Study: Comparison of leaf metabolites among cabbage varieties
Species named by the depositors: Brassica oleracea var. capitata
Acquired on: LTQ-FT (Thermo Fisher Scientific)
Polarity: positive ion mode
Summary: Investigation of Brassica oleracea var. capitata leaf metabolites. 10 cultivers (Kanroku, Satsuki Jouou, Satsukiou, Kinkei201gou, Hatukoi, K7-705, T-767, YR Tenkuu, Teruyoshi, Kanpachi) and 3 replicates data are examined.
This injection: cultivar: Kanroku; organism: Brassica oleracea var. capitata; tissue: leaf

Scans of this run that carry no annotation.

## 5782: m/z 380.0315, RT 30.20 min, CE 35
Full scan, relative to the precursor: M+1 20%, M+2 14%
```
311.9684/999
```

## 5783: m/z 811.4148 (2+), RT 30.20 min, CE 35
```
736.6076/999;
679.7958/265;
680.4890/261;
1164.5352/193;
737.4559/188;
722.5844/120;
787.8339/112;
788.5762/108;
1165.5762/96;
1065.5070/80;
793.1634/77;
666.5936/67;
801.8122/64;
665.8414/63;
1221.5918/57;
1222.5696/52;
727.7770/49;
994.4792/41;
1066.5497/41;
794.1103/35;
1166.5369/30;
308.2416/26;
456.3161/25;
995.4847/25;
671.4957/22;
728.5970/21
```

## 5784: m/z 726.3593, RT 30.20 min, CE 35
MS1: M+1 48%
```
627.4410/999;
707.3230/983;
683.0273/678;
628.5059/661;
609.2509/628;
708.3726/481;
608.3737/382;
514.6902/357;
435.2545/345;
581.6544/332;
681.6364/325;
680.3476/316;
614.3702/303;
610.1965/282;
676.1026/245;
513.2489/205;
529.4596/195;
643.2100/184;
612.2373/177;
308.9630/170;
626.5459/169;
656.4609/159;
501.5231/154;
276.3347/154;
495.2703/139;
487.0382/139;
437.2565/130;
498.9177/126
```

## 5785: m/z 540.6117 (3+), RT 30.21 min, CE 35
```
509.7060/999;
531.4023/861;
424.1249/500;
340.8374/486;
522.5592/485;
498.7377/465;
360.1736/446;
736.4898/426;
423.3487/403;
331.3286/372;
494.1459/305;
523.1690/289;
525.2869/276;
566.1533/248;
496.2273/245;
476.3701/236;
378.1549/226;
339.3524/226;
291.4805/193;
428.1938/191;
513.2116/184;
230.1346/167;
329.2355/136;
512.2782/132;
466.3537/128;
310.2078/125;
216.1517/102;
442.5444/92
```

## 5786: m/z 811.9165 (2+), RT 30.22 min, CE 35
```
736.8123/999;
737.5364/491;
680.2551/486;
788.5408/280;
681.0261/211;
1165.5691/196;
666.5737/143;
723.1229/131;
793.6791/100;
802.2560/94;
1166.5367/94;
1164.5594/67;
1222.7076/66;
1066.5281/61;
728.7228/50;
1065.4468/44;
995.5418/43;
1221.8387/42;
1223.6937/39;
665.8931/38;
794.6773/36;
1067.5247/35;
727.8455/33;
308.1613/29;
1167.4728/25;
994.5574/24;
1359.6997/22;
722.4301/20
```

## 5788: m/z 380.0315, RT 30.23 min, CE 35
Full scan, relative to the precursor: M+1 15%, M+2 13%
```
311.9553/999
```

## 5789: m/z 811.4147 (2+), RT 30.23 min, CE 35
```
736.5782/999;
680.0763/447;
737.5528/183;
1164.5262/162;
788.1299/149;
666.0845/131;
1165.5713/109;
723.1087/83;
680.9838/79;
722.3785/70;
793.6960/66;
1065.4608/66;
1221.5696/63;
802.1059/52;
994.4509/49;
1066.5641/39;
1222.5649/36;
727.6639/35;
1166.6117/33;
788.9326/31;
666.9291/25;
801.3624/22;
308.1470/21;
1223.4968/21;
792.8915/21
```

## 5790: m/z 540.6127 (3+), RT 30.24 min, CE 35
```
506.0672/999;
522.9727/737;
353.7978/498;
475.7349/479;
495.5839/475;
736.2371/468;
482.9216/458;
526.7921/371;
494.5290/365;
179.3254/359;
381.0535/346;
311.1333/320;
483.6078/264;
513.5697/245;
326.2312/230;
476.3883/208;
309.5953/204;
387.3356/197;
374.7935/185;
472.0377/164;
383.3625/158;
421.3203/157;
728.0034/155;
415.2513/148;
427.9141/123;
485.5538/98;
499.0670/94;
195.1541/73
```

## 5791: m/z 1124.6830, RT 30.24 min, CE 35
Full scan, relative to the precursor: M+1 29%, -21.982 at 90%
```
1066.6328/999;
1065.6689/998;
1106.6061/268;
1105.6438/204;
994.5527/66;
995.6162/65;
1096.7800/40;
1038.6677/39;
1037.6299/33;
1095.6639/32;
863.4418/23;
864.4169/23;
898.6705/22
```

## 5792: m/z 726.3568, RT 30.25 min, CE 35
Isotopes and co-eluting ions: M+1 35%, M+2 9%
```
627.2931/999;
609.3690/597;
682.4872/570;
563.9788/559;
708.3983/528;
613.2448/522;
707.5026/521;
628.2318/513;
614.4819/440;
681.4557/272;
591.8077/244;
417.2958/188;
608.1812/184;
401.4721/175;
399.2612/167;
632.6014/167;
469.2345/148;
546.2657/136;
524.2559/131;
499.4869/117;
685.0663/108;
547.2252/99;
689.9494/99;
421.2441/99;
545.3747/96;
443.2887/92;
541.1507/89;
690.5557/79
```

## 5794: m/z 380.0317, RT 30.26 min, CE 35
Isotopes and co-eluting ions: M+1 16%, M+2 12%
```
311.9371/999
```

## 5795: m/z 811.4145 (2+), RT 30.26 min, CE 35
```
736.6850/999;
680.1387/450;
737.6685/171;
788.2170/153;
681.0583/131;
1165.5525/131;
1164.5325/127;
722.7097/123;
666.5121/86;
788.8516/82;
793.2335/64;
1222.5439/61;
801.9263/60;
794.1014/56;
1221.6091/52;
665.7380/46;
1065.5571/40;
1166.5930/39;
994.5172/38;
723.4966/31;
1066.5046/31;
995.6765/29;
727.4981/27;
728.3704/27;
1223.6613/24;
456.1558/22;
626.2852/22;
308.2657/20
```

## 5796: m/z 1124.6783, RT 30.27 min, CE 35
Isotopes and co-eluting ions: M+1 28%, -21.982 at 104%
```
1065.7112/999;
1066.6389/850;
1105.6665/231;
1106.6743/221;
994.6562/73;
995.7146/56;
1037.6638/36;
1095.6360/35;
1038.6581/33;
1096.6345/29;
863.5978/22
```

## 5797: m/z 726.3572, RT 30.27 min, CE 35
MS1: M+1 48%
```
613.4427/999;
627.4284/875;
609.2248/794;
707.3226/667;
628.3647/659;
708.1307/609;
685.3574/376;
651.2076/376;
563.9950/257;
614.4529/237;
681.7025/211;
591.6711/209;
567.4382/176;
333.1668/162;
526.7717/162;
334.1147/158;
560.5886/151;
509.3887/148;
384.9276/144;
531.3010/135;
417.1552/117;
453.0829/111;
485.5246/101;
663.9831/101;
645.0362/95;
309.1430/92;
570.3257/82;
664.7164/81
```

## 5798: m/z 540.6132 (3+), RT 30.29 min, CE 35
```
736.4122/999;
216.3197/553;
251.2812/515;
728.3051/509;
233.3477/473;
523.1440/432;
498.2327/401;
522.5355/391;
408.2657/375;
521.2099/305;
458.0554/272;
1165.8129/270;
449.2461/184;
502.3271/183;
872.6614/175;
437.4382/167;
528.1595/150;
219.1839/91
```

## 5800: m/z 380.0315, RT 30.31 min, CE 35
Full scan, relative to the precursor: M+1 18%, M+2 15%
```
311.9173/999
```

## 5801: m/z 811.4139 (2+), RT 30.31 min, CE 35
```
737.0339/999;
680.4604/565;
736.3181/391;
788.2275/225;
679.7975/216;
1165.6074/190;
666.2789/166;
722.6682/151;
1164.5957/140;
728.0731/105;
1066.5068/100;
793.8382/86;
1222.5564/79;
789.0014/71;
801.8870/67;
1065.4836/66;
793.0818/58;
1221.6162/58;
1166.5696/51;
994.5527/50;
667.0506/48;
737.9091/46;
995.4423/39;
681.4655/36;
308.2203/36;
794.6934/33;
802.5734/33;
456.2490/32
```

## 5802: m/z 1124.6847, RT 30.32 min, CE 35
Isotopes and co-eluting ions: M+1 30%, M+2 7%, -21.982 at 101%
```
1066.6273/999;
1065.6422/815;
1106.6644/258;
1105.6531/209;
995.6589/76;
994.5759/57;
1038.6124/35;
1096.7094/34;
1095.7274/33;
1037.7300/31;
864.6392/26;
863.4795/25
```

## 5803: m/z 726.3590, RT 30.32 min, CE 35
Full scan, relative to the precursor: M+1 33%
```
627.4027/999;
613.5859/941;
628.4197/666;
609.5013/617;
595.4642/609;
707.5527/580;
596.3565/408;
708.7502/379;
446.8438/340;
371.3235/287;
607.8348/284;
693.9743/245;
639.2182/238;
351.3234/226;
657.3436/225;
542.4438/222;
614.2564/204;
323.3273/198;
685.7421/192;
681.8588/182;
438.3109/181;
526.3145/177;
496.9182/172;
333.2645/152;
284.2433/135;
389.4584/132;
481.0812/132;
470.1277/110
```

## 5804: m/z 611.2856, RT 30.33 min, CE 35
```
449.2177/999;
398.2925/957;
397.2632/440;
448.2218/432;
578.2497/335;
450.3016/171;
399.3469/165;
195.1011/132;
437.1621/125;
366.2723/118;
369.2666/104;
579.2984/86;
196.0687/71;
436.1929/68;
236.1501/63;
368.2982/58;
365.2044/57;
593.1677/46;
237.1229/42;
174.1369/34;
435.2422/31;
438.1761/30;
367.3826/27;
592.2311/26;
224.1072/21
```

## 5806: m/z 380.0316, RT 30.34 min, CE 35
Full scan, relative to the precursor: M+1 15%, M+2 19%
```
311.8967/999
```

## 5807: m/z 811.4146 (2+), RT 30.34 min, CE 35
```
736.6519/999;
680.6259/367;
679.8105/222;
737.5432/192;
788.2582/157;
1164.5436/132;
666.1756/124;
1165.5972/111;
722.6751/108;
1221.5752/67;
1222.5226/60;
793.5689/59;
1065.4911/56;
788.9801/54;
1066.5090/53;
727.9387/52;
801.7826/50;
1166.5975/49;
666.9503/39;
794.3465/35;
994.3918/28;
723.5090/27;
995.5060/27;
308.1462/24;
792.8160/21;
780.3481/21
```

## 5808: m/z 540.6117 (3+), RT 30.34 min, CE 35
```
491.4426/999;
439.5834/786;
736.5614/701;
357.6324/539;
278.6926/504;
482.1950/425;
506.1977/360;
406.0559/352;
328.2295/328;
277.2797/324;
520.6773/303;
362.3809/295;
281.4511/286;
379.1799/284;
890.6537/260;
449.2016/252;
455.2104/234;
465.2313/196;
202.1068/133;
521.9958/83;
291.0285/83
```

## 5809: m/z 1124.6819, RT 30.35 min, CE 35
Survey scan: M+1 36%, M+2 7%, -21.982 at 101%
```
1065.6499/999;
1066.6677/848;
1106.6544/223;
1105.6589/217;
994.5646/72;
995.6035/55;
1095.6274/40;
1038.7312/36;
1096.7271/31;
1037.6675/29;
863.4779/24;
864.5210/21
```

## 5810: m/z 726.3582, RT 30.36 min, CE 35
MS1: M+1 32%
```
627.4811/999;
609.2651/983;
628.4773/611;
707.6443/430;
612.4433/411;
708.4650/299;
613.4172/262;
643.6988/216;
567.0427/209;
553.9743/205;
614.7634/204;
608.5413/169;
671.6123/160;
296.0515/135;
499.3167/127;
347.2662/122;
622.4782/121;
596.6321/96;
468.8762/91;
538.2994/84;
637.7698/77;
404.1229/71;
692.6660/67;
399.1025/65;
578.0995/63;
485.5706/62;
505.3103/59;
472.1235/59
```

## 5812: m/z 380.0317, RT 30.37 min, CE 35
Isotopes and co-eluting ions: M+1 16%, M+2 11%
```
311.9436/999
```

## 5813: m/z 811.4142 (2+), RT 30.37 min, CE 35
```
736.6135/999;
680.0972/478;
788.1619/183;
1164.5996/160;
737.5447/137;
722.6630/101;
1165.5391/100;
666.0680/100;
681.1526/68;
793.1393/65;
1065.5144/63;
794.0175/62;
1221.6279/58;
1222.5789/48;
727.7888/46;
994.5333/44;
788.9017/43;
1066.5117/39;
801.7493/36;
1166.5894/33;
728.6074/27;
456.3138/25;
308.2886/24;
995.4911/23;
723.5709/22
```

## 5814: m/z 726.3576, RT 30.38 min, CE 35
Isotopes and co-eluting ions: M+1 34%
```
613.2409/999;
627.3755/624;
628.4749/388;
595.7070/351;
707.0952/347;
609.3832/332;
654.2969/331;
709.4279/329;
613.9184/294;
499.4707/276;
606.6614/227;
710.8621/218;
481.3042/190;
250.2016/164;
501.3882/155;
441.2773/149;
456.3737/139;
707.7259/138;
689.6590/125;
373.1098/111;
356.1075/109;
541.5215/109;
695.2278/107;
328.9811/101;
540.5632/97;
313.3579/89;
668.5970/85;
510.1996/83
```

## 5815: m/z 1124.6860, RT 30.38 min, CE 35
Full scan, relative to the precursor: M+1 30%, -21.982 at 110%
```
1066.6276/999;
1065.6937/830;
1106.6526/265;
1105.7009/194;
995.7036/74;
994.5817/66;
1038.7003/41;
1096.6749/36;
1095.6884/30;
1037.6030/26;
864.4619/22;
1062.8118/20
```

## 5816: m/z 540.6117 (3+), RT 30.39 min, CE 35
```
379.1317/999;
512.0986/850;
736.6614/844;
452.1408/724;
509.6349/707;
475.8251/637;
334.2418/610;
462.2740/544;
489.1567/537;
608.2299/346;
349.8722/305;
222.3198/284;
407.3333/275;
361.0946/260;
521.9752/192;
522.6050/157;
808.2501/153;
225.0443/128;
523.2963/120;
484.1947/103;
498.4233/71
```
